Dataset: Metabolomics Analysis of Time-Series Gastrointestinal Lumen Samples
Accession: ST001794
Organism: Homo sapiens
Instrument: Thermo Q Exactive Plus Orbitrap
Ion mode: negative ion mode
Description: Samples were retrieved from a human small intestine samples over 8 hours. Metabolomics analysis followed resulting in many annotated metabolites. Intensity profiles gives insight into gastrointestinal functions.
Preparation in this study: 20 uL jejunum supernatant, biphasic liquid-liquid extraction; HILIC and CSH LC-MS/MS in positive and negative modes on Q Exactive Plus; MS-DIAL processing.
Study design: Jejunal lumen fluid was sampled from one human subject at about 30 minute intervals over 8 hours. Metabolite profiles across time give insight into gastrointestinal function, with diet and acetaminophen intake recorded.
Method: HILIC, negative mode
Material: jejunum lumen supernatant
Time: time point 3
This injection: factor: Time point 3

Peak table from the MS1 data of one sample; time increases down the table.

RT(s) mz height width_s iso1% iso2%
452 216.0298 1.2e5 3 - -
452 94.9790 8.7e4 3 - -
453 156.0925 1.1e5 3 5 -
453 75.0072 2.1e5 3 - -
453 82.9526 9.6e4 3 - -
454 174.9526 1.1e5 23 - -
454 265.1185 1.2e5 2 16 -
455 235.1077 3.8e5 2 14 -
455 113.0228 1.0e5 5 - -
456 132.8663 3.0e5 3 - -
456 82.9525 9.2e4 2 - -
457 87.0072 1.4e5 18 - -
457 119.0333 8.9e4 7 - -
457 116.9269 3.7e5 1 - -
457 75.0072 2.4e5 3 - -
457 113.0228 1.3e5 1 - -
457 101.0228 8.1e4 6 - -
457 132.8662 2.9e5 1 - -
457 102.9552 2.1e5 5 - -
457 71.0123 1.1e5 3 - -
458 119.0333 8.4e4 1 - -
459 116.9269 3.4e5 1 - -
459 161.0440 1.9e5 9 - -
459 115.9191 2.4e5 7 - -
459 87.0072 1.5e5 4 - -
460 116.9269 3.3e5 2 - -
460 369.1169 2.5e5 2 10 30
460 82.9525 1.1e5 2 - -
460 119.0333 1.0e5 3 - -
460 221.0919 2.6e5 2 11 -
460 116.0238 1.0e5 2 - -
461 101.0228 1.1e5 2 - -
461 116.0238 1.1e5 1 - -
461 82.9525 9.0e4 1 - -
461 138.0215 1.0e5 2 - -
461 357.2132 1.9e5 3 15 2
461 265.1185 8.3e4 3 16 -
462 116.0238 1.1e5 1 9 -
462 71.0123 1.8e5 5 - -
462 119.0333 9.7e4 2 - -
462 218.0319 8.2e4 12 - -
463 116.9269 3.1e5 4 - -
463 115.9191 2.0e5 1 - -
463 269.0869 1.2e5 10 11 -
463 132.8662 2.8e5 3 - -
463 161.0440 2.2e5 4 - -
463 102.9552 2.1e5 3 - -
463 143.0333 1.3e5 11 - -
463 101.0228 1.1e5 4 - -
463 82.9526 1.1e5 4 - -
463 131.0334 8.4e4 15 8 -
464 221.0919 1.5e5 3 18 -
464 71.0123 1.5e5 1 - -
464 272.1607 7.9e4 4 14 -
465 87.0073 1.2e5 2 - -
465 98.9703 2.0e5 3 - -
466 75.0072 2.6e5 1 - -
466 132.8663 2.5e5 2 - -
466 154.9458 8.8e4 10 - -
466 82.9526 1.1e5 2 - -
466 201.1231 4.7e5 3 10 -
466 231.1339 1.8e5 1 9 -
466 381.1866 1.0e5 2 17 -
466 116.0238 9.8e4 3 - -
466 322.1397 8.6e4 2 15 -
466 248.0530 2.4e5 2 12 -
466 156.0512 1.5e5 4 4 -
466 316.0403 1.2e5 2 14 -
466 161.0440 2.2e5 4 - -
466 71.0123 1.7e5 3 - -
466 87.0072 1.4e5 4 - -
466 225.0604 1.4e5 11 8 -
466 96.0187 9.1e4 2 - -
468 115.9190 1.7e5 1 - -
468 114.9882 1.6e5 1 - -
469 115.9191 1.8e5 10 - -
470 112.9611 3.6e5 2 - -
470 87.0072 1.1e5 3 - -
471 100.9320 3.6e5 5 - -
471 116.0238 1.3e5 11 - -
472 84.9891 1.2e5 5 - -
472 87.0072 1.1e5 7 - -
472 132.9217 8.7e4 4 - -
472 244.1292 2.0e5 5 14 -
473 249.9628 2.1e5 5 - -
473 255.0954 1.1e5 6 7 -
473 758.8647 8.9e4 6 - -
473 258.1449 8.1e4 7 - -
473 133.0650 7.4e4 9 - -
473 187.1074 3.7e5 9 10 -
473 92.0238 7.7e4 14 - -
474 724.8712 2.1e5 11 - -
474 792.8585 1.2e5 11 - -
474 112.9798 1.7e5 4 26 -
474 217.1181 3.8e5 3 10 -
474 179.0547 1.6e5 5 - -
475 656.8835 2.6e5 12 14 -
475 112.9611 2.3e5 2 - -
475 357.2132 8.6e4 3 20 -
475 180.0651 1.8e5 5 - -
475 124.1203 2.4e5 1 - -
476 65.0129 7.8e4 4 - -
476 588.8961 5.1e5 12 - -
476 181.0703 3.6e5 6 - -
476 124.1203 2.7e5 2 6 -
476 116.0700 2.3e5 8 5 -
476 184.0577 8.5e4 7 - -
476 112.9612 1.3e5 1 - -
477 114.9882 1.3e5 3 - -
477 192.1079 8.7e4 6 10 -
477 520.9084 5.8e5 12 10 -
478 116.0238 8.8e4 8 - -
478 113.0065 9.4e4 1 - -
478 244.1292 1.9e5 3 11 -
478 332.1240 1.1e5 3 18 -
478 132.8662 9.1e4 1 - -
479 116.0701 1.6e5 5 - -
479 386.2032 8.1e4 3 24 -
480 332.1816 4.7e5 2 15 2
480 115.9191 2.2e5 4 - -
480 319.0900 1.0e5 2 14 -
480 139.0497 9.3e4 2 9 -
480 207.0375 8.9e4 2 11 -
480 87.0072 8.4e4 2 - -
480 251.1027 3.5e5 2 12 -
480 293.1134 2.6e5 3 15 -
480 102.9552 1.3e5 8 - -
480 61.9868 1.1e5 2 - -
480 352.1500 9.9e4 3 19 -
480 423.2349 8.2e4 4 22 -
480 172.9565 4.5e5 11 - -
480 330.1660 1.3e5 2 14 -
480 218.9622 1.2e5 11 - -
481 350.6534 9.6e4 2 38 -
481 285.1058 4.5e5 3 10 -
481 353.0937 9.3e4 3 - -
482 116.9269 3.0e5 3 - -
482 472.2397 6.0e5 3 21 3
482 318.1658 4.0e5 2 13 -
482 187.1074 1.6e5 3 8 -
482 575.3030 1.3e5 3 27 -
482 245.1132 6.0e5 2 13 -
482 288.1555 5.3e5 2 13 -
482 442.2292 5.0e5 2 22 2
482 205.0639 4.8e5 2 8 6
482 550.2503 4.0e5 2 25 5
482 302.1710 2.1e5 2 16 -
482 243.0612 1.6e5 2 9 -
483 259.1290 6.0e5 2 12 -
483 215.0662 1.6e5 2 8 -
483 61.9868 1.3e5 3 - -
483 371.2650 2.5e5 3 18 -
483 519.2193 1.2e5 2 22 -
483 292.1293 1.1e5 2 15 -
484 89.0228 6.3e5 18 - -
484 345.1767 3.5e5 5 16 3
484 132.8662 2.0e5 6 - -
484 400.2188 9.2e4 3 18 -
484 415.1222 8.0e4 2 17 -
485 61.9868 1.4e5 3 - -
485 347.1349 3.2e5 2 18 2
485 241.0795 3.9e5 4 10 -
485 309.0670 1.0e5 4 12 -
485 116.9269 3.5e5 6 - -
486 416.2128 1.8e5 2 17 -
486 232.9236 8.0e4 11 - -
486 415.2185 1.8e5 4 - -
486 208.9334 1.3e5 10 - -
486 281.1133 2.4e5 3 15 -
486 446.2242 4.8e5 3 20 3
487 258.1450 2.9e5 2 13 -
487 245.1132 2.9e5 2 11 -
487 259.1290 2.5e5 3 14 -
487 316.1502 2.2e5 3 14 -
487 342.1270 1.5e5 3 - -
487 310.1165 1.1e5 2 - -
487 579.2765 1.9e5 3 30 -
488 301.1506 1.5e5 3 13 -
488 65.0129 1.0e5 23 - -
488 134.8635 1.7e5 42 - -
488 190.9271 1.1e5 12 - -
488 116.0238 9.4e4 36 - -
488 102.9552 1.1e5 3 - -
488 87.0072 8.6e4 9 - -
489 342.1658 8.3e4 5 16 -
489 132.8662 2.2e5 7 - -
489 401.2028 7.6e4 5 20 -
489 285.1058 2.0e5 4 10 -
489 308.1242 2.0e5 3 14 -
489 450.1979 8.0e4 2 18 -
489 386.1532 7.9e4 2 13 -
490 263.1062 3.5e5 5 13 5
490 237.0869 2.3e5 3 12 -
490 445.2290 8.4e4 3 - -
491 278.1136 2.5e5 3 15 -
491 130.0605 1.9e5 1 - -
491 317.1243 1.4e5 3 19 -
491 442.2292 3.2e5 5 22 -
491 421.1715 1.6e5 3 21 -
492 130.0606 4.7e5 2 5 -
492 133.0794 2.1e5 2 - -
492 130.0857 1.4e5 6 - -
492 201.0672 1.4e5 3 - -
492 283.1125 9.4e4 2 - -
492 91.0576 4.4e5 4 4 -
492 198.0483 3.6e5 3 5 -
492 312.1167 1.3e5 3 - -
492 61.0319 8.6e4 3 - -
492 245.1259 8.2e4 2 - -
493 276.1013 5.7e5 2 10 5
493 235.0747 4.3e5 2 8 -
493 346.1608 2.6e5 2 16 -
493 429.1976 2.2e5 4 23 -
493 187.1074 1.5e5 3 13 -
493 229.9361 3.5e5 8 - -
493 430.2291 2.6e5 2 20 -
493 656.3611 2.3e5 2 38 9
493 188.9402 2.0e5 8 15 -
493 191.0547 1.9e5 5 6 -
493 315.1664 1.8e5 3 12 -
493 143.9504 1.4e5 3 - -
493 75.0072 1.3e5 6 - -
493 301.1507 8.6e4 2 - -
493 380.1452 8.4e4 2 33 -
493 147.0283 8.3e4 8 - -
493 89.0228 6.1e5 7 - -
493 100.9320 3.9e5 6 - -
493 92.0639 3.0e5 3 - -
493 61.9868 2.5e5 3 - -
493 274.9730 2.1e5 3 5 -
493 140.9845 2.1e5 3 - -
493 278.9982 1.9e5 3 13 -
493 300.1554 1.8e5 5 14 -
493 277.9917 1.7e5 3 - -
493 318.1085 1.7e5 3 13 -
493 271.0903 1.7e5 2 - -
493 119.0333 1.4e5 5 - -
493 113.0228 1.2e5 23 - -
493 157.9297 1.2e5 7 - -
493 407.2135 1.1e5 2 - -
493 326.1323 1.1e5 2 - -
493 87.0072 1.0e5 9 - -
493 349.1004 8.7e4 3 - -
493 94.9790 8.2e4 4 - -
493 204.0997 8.2e4 2 - -
493 203.9355 8.0e4 3 - -
493 437.2023 7.9e4 2 12 -
494 330.1660 2.7e5 2 10 -
494 233.9288 1.9e5 8 - -
494 133.0490 1.3e5 3 - -
494 353.0866 1.0e5 4 21 -
494 357.2496 9.5e4 2 - -
494 186.9326 8.2e4 8 - -
494 256.1294 8.0e4 4 - -
494 165.0178 7.5e4 30 - -
494 245.0768 1.6e5 3 - -
494 143.9504 1.2e5 6 - -
494 395.1688 1.2e5 3 17 33
494 116.0700 1.1e5 6 - -
494 196.0714 1.0e5 3 - -
494 253.0796 1.0e5 7 - -
494 329.1817 7.8e4 3 - -
494 286.1399 2.5e5 6 12 -
494 338.1345 2.2e5 3 16 -
494 331.1606 1.1e5 3 - -
495 237.0869 3.1e5 3 10 -
495 266.0905 2.5e5 3 - -
495 298.1009 2.4e5 3 10 -
495 375.1873 1.5e5 3 15 -
495 461.2353 8.1e4 2 - -
495 366.0881 8.0e4 3 - -
495 268.0876 7.9e4 3 - -
495 262.0857 4.0e5 3 10 -
496 316.1502 6.0e5 3 13 -
496 514.2502 4.4e5 3 30 5
496 566.2452 1.3e5 3 28 -
496 634.2828 3.2e5 3 32 6
497 267.0953 3.2e5 4 10 -
497 335.0826 1.2e5 5 13 -
497 340.0355 8.1e4 2 - -
497 365.1453 2.4e5 3 19 -
498 261.0872 3.1e5 3 8 -
498 242.0772 2.3e5 2 11 -
498 318.1659 4.0e5 3 13 -
498 529.2611 2.7e5 3 22 3
498 301.0795 1.8e5 3 15 -
498 89.0228 5.0e5 10 - -
498 116.9269 4.2e5 2 - -
498 75.0072 1.1e5 3 - -
498 450.1980 5.5e5 2 20 4
498 379.1611 2.1e5 3 20 -
498 298.0605 1.4e5 4 - -
499 61.9868 1.6e5 4 - -
499 248.9595 1.1e5 6 - -
499 208.9334 1.4e5 6 - -
499 172.9565 1.9e5 5 - -
499 115.9191 1.5e5 2 - -
499 277.0853 1.8e5 3 13 -
499 173.0917 1.5e5 3 9 -
499 472.2398 1.2e5 3 21 -
499 499.2508 9.7e4 3 23 -
499 315.1664 9.7e4 3 - -
499 102.9552 9.3e4 5 - -
499 359.1562 7.7e4 3 - -
500 274.1400 3.7e5 3 13 -
500 301.1506 1.5e5 3 12 -
500 187.1074 1.4e5 2 12 -
501 304.1503 3.7e5 3 11 -
501 115.9191 1.2e5 2 - -
501 393.1768 1.6e5 3 17 -
501 127.0497 8.1e4 3 - -
502 75.0072 9.9e4 3 - -
502 110.9837 9.6e4 7 - -
502 78.9575 8.4e4 7 - -
502 283.0902 9.5e4 2 - -
502 74.0231 8.1e4 3 - -
502 288.1555 8.0e4 4 16 -
502 87.0072 7.8e4 28 - -
502 360.1765 5.1e5 2 16 2
502 132.8662 2.2e5 2 - -
502 115.9191 1.5e5 17 - -
502 416.2143 1.0e5 3 19 -
502 380.1450 1.4e5 2 - -
502 254.0249 8.1e4 5 - -
503 100.9320 2.6e5 7 - -
503 122.0744 2.1e5 2 12 -
503 176.0081 1.9e5 4 4 32
503 439.1818 1.4e5 3 22 -
503 465.2817 9.3e4 3 26 -
503 138.9690 8.1e4 2 - -
504 74.0231 5.3e5 2 11 -
504 119.0527 4.8e5 4 14 -
504 171.0760 3.8e5 3 9 -
504 380.2291 3.4e5 3 21 -
504 373.1716 3.0e5 3 16 -
504 375.1873 2.7e5 3 14 -
504 346.1609 2.0e5 4 14 -
504 292.0152 1.8e5 3 9 11
504 327.0775 1.5e5 4 10 -
504 688.3507 1.2e5 2 33 -
504 185.9460 1.1e5 22 - -
504 391.1458 1.1e5 2 - -
504 72.0075 9.6e4 4 - -
504 361.1706 8.6e4 2 - -
504 264.1216 5.8e5 3 9 -
504 264.0094 2.7e5 3 - -
504 338.1347 2.4e5 4 16 -
504 308.1242 2.4e5 2 13 -
504 132.8662 2.2e5 7 - -
504 75.0294 1.4e5 3 - -
504 233.9347 1.2e5 21 - -
504 431.2133 1.1e5 2 - -
504 259.9782 1.1e5 4 15 -
504 332.1454 8.2e4 2 - -
504 526.2615 8.2e4 3 - -
504 332.1088 7.7e4 3 - -
505 191.0684 2.0e5 5 4 -
505 182.0557 1.6e5 3 - -
505 388.1712 1.3e5 3 18 -
505 381.1535 9.0e4 4 - -
505 408.1375 8.7e4 3 - -
505 74.0232 3.7e5 3 - -
505 65.0129 1.1e5 11 - -
506 193.0340 8.8e4 6 - -
506 320.1088 9.5e4 3 - -
506 310.1168 7.9e4 3 - -
507 367.1377 4.2e5 3 17 32
507 274.1400 4.1e5 5 12 -
507 421.1731 6.1e5 4 20 -
507 463.1822 1.3e5 3 23 -
507 399.1483 9.8e4 3 - -
508 260.1242 5.9e5 3 10 -
508 309.1082 3.9e5 4 9 -
508 300.0044 2.0e5 3 14 -
508 395.1558 1.1e5 3 23 -
508 442.2291 9.3e4 2 20 -
508 100.9320 2.4e5 6 - -
508 321.0815 2.3e5 2 12 -
508 227.0638 1.8e5 3 - -
508 504.2087 1.1e5 3 30 -
509 295.0925 4.7e5 3 9 -
509 230.1135 3.0e5 3 11 -
509 294.1086 2.2e5 3 17 -
509 61.9868 1.3e5 4 - -
509 451.2660 9.6e4 4 25 -
509 359.1925 9.3e4 4 22 -
509 89.0228 4.2e5 7 - -
509 271.0903 1.5e5 3 13 -
509 344.0304 1.0e5 3 20 -
509 292.0964 1.5e5 3 11 -
509 173.0917 1.4e5 6 10 -
509 366.1293 1.1e5 4 - -
510 490.1930 1.3e5 3 29 -
510 333.1227 1.4e5 2 14 -
510 263.1062 7.6e4 3 - -
510 301.1507 4.4e5 4 13 -
510 316.1502 3.4e5 3 15 -
511 464.1771 3.8e5 2 24 -
511 318.1659 3.7e5 3 13 -
511 399.1871 3.3e5 3 19 -
